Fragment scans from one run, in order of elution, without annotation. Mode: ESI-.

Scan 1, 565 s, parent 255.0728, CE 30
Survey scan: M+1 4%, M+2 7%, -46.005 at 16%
92.672 100
237.870 98
143.455 75
177.023 73
72.860 68
57.196 65
69.524 63
75.247 61

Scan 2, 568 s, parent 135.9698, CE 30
135.970 100
92.024 97
93.033 94
109.003 26
93.044 14
92.049 13
80.964 10
108.044 9
99.924 9
65.013 5

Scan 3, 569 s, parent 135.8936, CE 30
135.894 100
92.024 96
93.033 46
99.924 16
92.049 16
109.003 13
108.044 10
93.027 8
93.044 7
80.964 4

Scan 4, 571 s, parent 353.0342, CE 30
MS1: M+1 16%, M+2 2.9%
273.078 100
274.081 9
61.987 6

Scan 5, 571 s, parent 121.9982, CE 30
94.028 100
95.012 16
61.987 9
66.033 8
121.999 6
94.979 5
65.997 3

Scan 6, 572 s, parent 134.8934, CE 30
134.893 100
92.024 26
99.924 2
107.035 1

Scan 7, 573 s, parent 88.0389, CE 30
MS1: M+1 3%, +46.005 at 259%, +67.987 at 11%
88.039 100
59.012 13
71.012 10
72.991 1

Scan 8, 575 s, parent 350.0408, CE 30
61.987 100
191.068 4

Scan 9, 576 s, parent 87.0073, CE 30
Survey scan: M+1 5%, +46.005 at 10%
87.007 100
59.012 10
59.983 3
64.902 2

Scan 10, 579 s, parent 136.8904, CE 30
136.891 100
93.033 36
109.003 12
93.044 7
94.028 3
92.049 2
108.044 2
99.924 1
65.997 1

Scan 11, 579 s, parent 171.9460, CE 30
154.946 100
115.919 81
171.946 75
130.086 34
99.924 32
111.080 15
74.023 15
144.044 13
127.075 8
93.033 6
85.028 6
134.864 5
127.111 5
88.039 4
129.091 4
102.962 3
59.012 3
131.081 3

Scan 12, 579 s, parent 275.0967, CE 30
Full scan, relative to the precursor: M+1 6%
275.097 100
89.023 21
116.927 10
80.963 9
189.993 3
118.925 2
195.048 2
167.152 2
119.049 2
187.836 2
178.903 2
123.848 2
72.931 2
177.904 2
75.917 1

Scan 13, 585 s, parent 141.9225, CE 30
99.924 100
141.923 12
100.925 8
109.933 8

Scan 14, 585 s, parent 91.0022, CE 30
77.103 100

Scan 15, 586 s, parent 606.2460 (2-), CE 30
833.332 100
113.023 97
931.346 45
85.028 36
671.280 33
834.330 32
281.141 31
159.101 31
655.246 26
932.347 25
101.022 13
139.039 12
416.160 12
1009.397 9
95.012 8
771.015 8
779.409 8
161.044 7

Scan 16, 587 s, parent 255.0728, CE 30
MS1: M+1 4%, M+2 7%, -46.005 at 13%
209.067 100
219.845 71
237.953 57
211.169 56
239.003 47
162.831 43
51.043 35

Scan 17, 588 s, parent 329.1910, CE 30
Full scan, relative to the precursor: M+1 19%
61.987 100
229.146 15
211.135 10
175.012 8

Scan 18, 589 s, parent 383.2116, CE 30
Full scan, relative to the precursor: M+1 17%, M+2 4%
383.211 100
94.979 3
351.219 1
137.978 1
65.049 1

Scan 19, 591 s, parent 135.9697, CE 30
135.970 100
92.024 85
93.033 84
109.003 26
92.049 13
93.044 11
108.044 7
80.963 7
99.924 5
65.013 5

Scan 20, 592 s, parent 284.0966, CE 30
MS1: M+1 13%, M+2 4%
270.054 100
141.000 96
198.059 81
284.097 50
63.961 47
164.074 41
64.969 27
240.106 24
60.991 17
165.989 14
79.956 5
61.987 5
79.895 3
74.882 3
87.113 3
59.970 3

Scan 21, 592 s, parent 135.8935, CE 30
92.024 100
135.893 100
93.033 49
109.003 23
92.049 11
108.044 9
99.924 9
80.963 9
93.027 8
93.044 8
65.013 7

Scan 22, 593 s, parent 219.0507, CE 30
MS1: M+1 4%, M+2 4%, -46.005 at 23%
88.039 100
172.957 77
146.081 42
154.946 20
112.985 17
175.113 9
176.906 9

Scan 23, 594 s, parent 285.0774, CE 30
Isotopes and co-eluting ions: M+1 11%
270.054 100
141.000 78
198.059 66
63.961 47
164.074 33
285.075 32
240.107 23
64.969 15
165.990 12
60.991 12
199.062 10
152.967 10
142.003 9
271.058 5
258.119 3
223.147 3
148.949 3

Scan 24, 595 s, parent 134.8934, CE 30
134.893 100
92.024 32
107.035 2
99.924 2
65.013 1

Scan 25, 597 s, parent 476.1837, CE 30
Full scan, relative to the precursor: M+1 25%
239.119 100
180.066 71
241.134 57
267.152 25
134.060 22
388.205 16
432.196 15
136.076 13
148.076 13
152.071 11
285.126 4
61.987 4
270.927 3

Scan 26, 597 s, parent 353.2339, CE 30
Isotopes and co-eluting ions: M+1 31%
353.234 100
309.208 48
61.987 27
291.197 25
193.123 17
209.117 9
273.224 9
299.203 9
235.134 7
171.102 7
247.205 7
193.159 6
310.210 5
317.217 5
341.982 5
272.303 5
165.129 4
61.989 4

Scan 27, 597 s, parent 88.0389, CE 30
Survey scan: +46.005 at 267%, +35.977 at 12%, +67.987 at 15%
88.039 100
59.012 13
71.012 9
75.022 1
55.958 1

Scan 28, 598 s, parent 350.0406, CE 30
61.987 100
191.068 5

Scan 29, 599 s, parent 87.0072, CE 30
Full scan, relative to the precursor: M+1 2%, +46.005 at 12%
87.007 100
59.012 6
58.523 2
54.868 2
56.358 2

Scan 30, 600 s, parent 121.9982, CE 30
94.028 100
95.013 18
66.033 7
94.979 7
61.987 7
65.997 3
95.032 3

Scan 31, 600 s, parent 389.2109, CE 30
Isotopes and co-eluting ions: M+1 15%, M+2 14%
353.234 100
309.209 29
61.987 7
354.239 7
317.214 6
326.768 6
145.941 5
173.134 5
236.783 4
65.993 4

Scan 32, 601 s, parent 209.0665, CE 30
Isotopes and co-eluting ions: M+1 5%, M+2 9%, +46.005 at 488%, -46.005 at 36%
209.067 100
191.056 44
76.969 31
94.979 27
179.020 3
163.060 3
124.039 2
121.029 2

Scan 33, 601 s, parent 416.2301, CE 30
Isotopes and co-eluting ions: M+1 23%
61.987 100

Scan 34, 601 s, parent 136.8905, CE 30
136.891 100
93.033 90
109.003 26
93.044 16
94.028 7
108.044 4
92.049 3
65.997 3

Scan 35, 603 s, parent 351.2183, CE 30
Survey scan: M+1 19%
61.987 100
271.208 30
191.068 21
189.128 16
333.208 5
315.198 5

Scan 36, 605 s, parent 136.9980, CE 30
93.033 100
109.003 29
93.044 18
94.028 8
92.049 5
65.997 4
94.036 4

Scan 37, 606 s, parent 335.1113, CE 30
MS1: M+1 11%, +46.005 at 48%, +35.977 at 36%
154.946 100
156.943 81
155.946 60
196.043 50
58.028 44
172.956 25
163.087 22
289.044 21
211.091 8
174.954 8
156.048 7
288.045 7
158.027 7
173.957 7
261.073 6
291.991 5
97.986 4
319.308 4

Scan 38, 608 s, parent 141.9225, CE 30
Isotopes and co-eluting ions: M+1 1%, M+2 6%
99.924 100
141.923 12
100.924 8
109.933 8

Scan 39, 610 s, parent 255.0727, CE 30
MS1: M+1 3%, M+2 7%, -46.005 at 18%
209.067 100
76.109 30
190.083 29
94.979 29
99.099 28
194.857 26
86.889 23

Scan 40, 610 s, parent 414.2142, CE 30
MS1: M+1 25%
61.987 100

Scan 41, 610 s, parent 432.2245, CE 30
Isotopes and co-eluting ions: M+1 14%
61.987 100

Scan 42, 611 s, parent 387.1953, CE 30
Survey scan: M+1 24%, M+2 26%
271.207 100
116.927 67
315.196 43
333.207 41
189.128 40
272.211 11
177.902 10
89.023 8
357.933 7
190.132 7
175.112 7
341.754 6
291.991 6
205.223 5
137.974 5

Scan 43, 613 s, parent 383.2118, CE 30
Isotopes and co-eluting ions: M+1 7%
383.212 100
61.987 4
303.070 3
252.197 2
94.979 2

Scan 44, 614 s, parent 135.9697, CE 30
135.970 100
93.033 75
92.024 61
109.003 30
93.044 13
92.049 10
80.964 9
99.924 7
108.044 6
65.997 3
105.959 2

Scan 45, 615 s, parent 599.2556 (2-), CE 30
590.251 100
113.023 68
590.752 58
480.220 45
799.396 44
979.462 41
85.028 36
961.448 34
480.722 28
101.023 25
980.460 23
489.226 21
800.395 19
205.159 17
591.253 17
489.728 16
962.449 14
817.405 13

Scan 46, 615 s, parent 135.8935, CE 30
135.894 100
92.024 72
93.033 41
109.003 19
92.049 12
99.924 10
80.964 7
93.044 7
93.027 5
108.044 3
65.997 3

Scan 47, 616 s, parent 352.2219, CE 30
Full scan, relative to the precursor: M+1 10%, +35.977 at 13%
271.207 100
61.987 74
189.128 58
272.211 37
315.198 18
129.054 16
175.112 14
333.209 14
235.133 12
190.131 10
113.096 9
334.212 8
109.064 8
316.201 7
217.159 5
59.012 5

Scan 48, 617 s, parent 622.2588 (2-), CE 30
590.250 100
590.753 67
113.023 53
1199.520 50
480.221 40
979.462 40
1200.508 34
961.454 31
480.724 28
489.227 25
799.396 24
980.460 23
599.256 17
962.453 14
800.400 14
489.729 8
101.023 8
99.007 8

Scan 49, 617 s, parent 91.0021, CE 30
90.026 100
91.027 65
90.932 33

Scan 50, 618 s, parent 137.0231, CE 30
93.033 100
137.023 43
109.003 34
93.044 18
108.020 15
94.028 11
99.924 6
65.997 5

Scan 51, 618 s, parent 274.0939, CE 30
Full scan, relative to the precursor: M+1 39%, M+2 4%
89.023 100
274.094 78
116.927 31
117.928 14
177.902 13
80.964 11
71.012 4
232.084 4
168.985 3

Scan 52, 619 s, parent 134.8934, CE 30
134.893 100
92.024 16
99.924 1
107.035 1

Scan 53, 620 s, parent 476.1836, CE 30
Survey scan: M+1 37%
388.204 100
241.135 63
373.181 39
134.060 27
267.150 25
239.120 20
389.206 7
180.066 6
61.987 6
265.137 5
267.124 4
358.156 4
140.020 3
464.962 3

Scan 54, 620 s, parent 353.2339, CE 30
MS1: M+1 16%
129.055 100
353.233 93
61.987 39
205.160 32
235.134 10
335.224 10
253.145 9
308.995 6
123.080 6
317.212 6
334.218 6
193.077 6

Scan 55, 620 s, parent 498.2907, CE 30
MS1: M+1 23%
498.290 100
61.987 5
161.939 2
123.109 2
144.080 2
112.839 2
63.002 2
50.024 1

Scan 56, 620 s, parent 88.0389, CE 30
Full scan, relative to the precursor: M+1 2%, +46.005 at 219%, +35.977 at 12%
88.039 100
59.012 13
71.012 11
72.991 1
60.991 1

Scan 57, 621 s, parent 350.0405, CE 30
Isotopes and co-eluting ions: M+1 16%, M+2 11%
61.987 100

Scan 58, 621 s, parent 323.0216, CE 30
154.947 100
205.423 13
114.057 13
134.293 12
64.475 12
162.396 11
58.640 11
83.795 11
85.262 11
83.573 10
54.215 10
59.369 10

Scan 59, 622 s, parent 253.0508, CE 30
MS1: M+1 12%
253.051 100
79.956 1

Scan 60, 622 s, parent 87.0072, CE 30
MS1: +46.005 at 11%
87.007 100
59.012 8
59.015 2

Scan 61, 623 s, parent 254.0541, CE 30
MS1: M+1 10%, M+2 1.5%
253.051 100
254.054 35
252.997 1

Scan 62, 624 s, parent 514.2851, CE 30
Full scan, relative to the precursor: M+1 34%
514.286 100
347.011 2
374.834 1
216.026 1
61.986 1
93.935 1

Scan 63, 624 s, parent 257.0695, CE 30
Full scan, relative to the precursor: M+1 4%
116.927 100
116.919 22
235.921 22
59.012 19

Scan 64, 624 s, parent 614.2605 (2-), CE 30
1183.521 100
1184.528 62
1185.506 8
1193.112 6
112.063 6
523.320 6
156.290 5
104.952 5
236.769 5
99.594 5
93.267 5
90.613 4

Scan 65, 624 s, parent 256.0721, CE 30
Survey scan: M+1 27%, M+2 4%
116.927 100
178.987 45
145.109 44
96.126 42
58.045 41
73.980 39

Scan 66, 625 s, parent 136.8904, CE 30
136.891 100
93.033 28
109.003 11
93.044 6
94.028 2
92.049 2
99.924 1
65.997 1
80.963 1
108.020 1
108.044 1

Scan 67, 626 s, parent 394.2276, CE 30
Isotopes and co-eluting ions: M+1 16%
394.228 100
61.986 1
122.025 1
290.892 1
319.763 1
348.009 1
80.963 1
144.886 1
76.021 1

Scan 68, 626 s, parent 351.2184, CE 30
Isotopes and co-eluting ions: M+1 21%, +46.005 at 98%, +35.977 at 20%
61.987 100
271.207 89
189.128 72
191.068 26
315.197 15
233.118 14
272.211 6
116.927 6
203.143 4
210.195 3
59.012 3

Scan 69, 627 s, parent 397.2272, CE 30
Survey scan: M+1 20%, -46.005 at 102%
397.227 100
94.979 4
146.922 1
61.986 1
54.023 1

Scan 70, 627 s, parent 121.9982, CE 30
94.028 100
95.012 15
61.987 15
94.979 9
66.033 9
121.999 7

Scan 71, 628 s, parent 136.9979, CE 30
93.033 100
109.003 40
93.044 17
94.028 9
99.924 6
65.997 6
92.049 4
108.020 4
109.028 4

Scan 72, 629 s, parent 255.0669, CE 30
149.023 100
255.067 74
153.018 8
150.027 7
209.068 5

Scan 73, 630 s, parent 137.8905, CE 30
93.033 100
137.891 89
109.003 47
94.029 19
94.036 14
93.044 13
95.023 8
110.023 7
99.924 7
111.018 6
111.007 6
65.997 4
108.020 4
67.029 4
68.013 3

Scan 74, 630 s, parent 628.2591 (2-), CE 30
1197.506 100
1198.500 60
113.023 60
540.207 40
1153.502 29
861.367 14
1154.522 13
92.671 12
589.236 9
152.626 8
598.249 8
430.671 8
701.279 8
773.707 7
92.676 7
375.383 7
231.136 6

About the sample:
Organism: Mus musculus
Acquired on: Thermo Q Exactive Orbitrap
Treatment: unilateral ischemia-reperfusion (UIR)
Material: kidney
Time: day 21 after surgery
Method: negative mode
Strain: C57BL/6
Sample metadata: surgery: UIR
Dataset: The metabolomic resetting effect of FG4592 in AKI to CKD transition-day 21
Repository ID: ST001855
